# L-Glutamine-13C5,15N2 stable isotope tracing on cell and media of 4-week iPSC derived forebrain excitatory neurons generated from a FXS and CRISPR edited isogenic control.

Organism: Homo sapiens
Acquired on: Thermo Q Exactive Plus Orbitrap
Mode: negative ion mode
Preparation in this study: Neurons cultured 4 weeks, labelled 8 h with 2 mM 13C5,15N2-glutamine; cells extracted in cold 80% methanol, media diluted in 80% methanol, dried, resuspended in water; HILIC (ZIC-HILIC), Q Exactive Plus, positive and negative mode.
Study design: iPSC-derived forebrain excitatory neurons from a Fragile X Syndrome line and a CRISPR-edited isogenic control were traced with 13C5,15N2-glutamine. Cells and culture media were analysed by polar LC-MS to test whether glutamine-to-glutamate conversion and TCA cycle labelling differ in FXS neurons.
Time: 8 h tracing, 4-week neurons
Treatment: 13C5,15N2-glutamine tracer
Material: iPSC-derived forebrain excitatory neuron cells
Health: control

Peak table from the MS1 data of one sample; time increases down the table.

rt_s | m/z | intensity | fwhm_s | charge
439 | 324.099 | 6.7e4 | 7 | -
439 | 245.043 | 6.4e4 | 10 | -
439 | 406.018 | 6.4e4 | 7 | -
439 | 438.966 | 6.3e4 | 6 | -
439 | 266.116 | 5.9e4 | 4 | -
439 | 135.011 | 5.6e4 | 24 | -
439 | 328.169 | 1.6e5 | 10 | 1
439 | 394.959 | 1.1e5 | 7 | -
439 | 278.088 | 8.9e4 | 13 | -
440 | 362.069 | 2.6e5 | 7 | 1
440 | 200.093 | 2.1e5 | 13 | -
440 | 335.043 | 1.8e5 | 12 | -
440 | 360.031 | 8.5e4 | 10 | -
440 | 278.125 | 8.1e4 | 10 | -
440 | 347.009 | 7.8e4 | 6 | -
440 | 305.046 | 6.3e4 | 9 | -
440 | 333.916 | 6.1e4 | 6 | -
440 | 220.993 | 5.8e4 | 6 | -
441 | 336.899 | 2.8e5 | 8 | 1
441 | 260.078 | 7.1e4 | 10 | -
442 | 209.934 | 3.7e5 | 10 | -
442 | 163.839 | 3.6e5 | 9 | -
442 | 323.038 | 3.4e5 | 9 | 1
442 | 377.086 | 3.4e5 | 9 | -
442 | 165.836 | 3.1e5 | 11 | -
442 | 252.942 | 2.6e5 | 6 | -
442 | 110.060 | 2.5e5 | 9 | -
442 | 162.842 | 2.5e5 | 9 | -
442 | 169.097 | 2.3e5 | 10 | -
442 | 197.957 | 2.2e5 | 7 | -
442 | 287.912 | 2.1e5 | 7 | 1
442 | 150.886 | 2.1e5 | 10 | -
442 | 311.912 | 2.0e5 | 7 | -
442 | 164.839 | 2.0e5 | 9 | -
442 | 364.890 | 1.9e5 | 6 | 1
442 | 292.104 | 1.9e5 | 9 | -
442 | 342.120 | 1.9e5 | 10 | -
442 | 154.946 | 1.7e5 | 9 | -
442 | 329.923 | 1.7e5 | 7 | -
442 | 211.931 | 1.5e5 | 9 | -
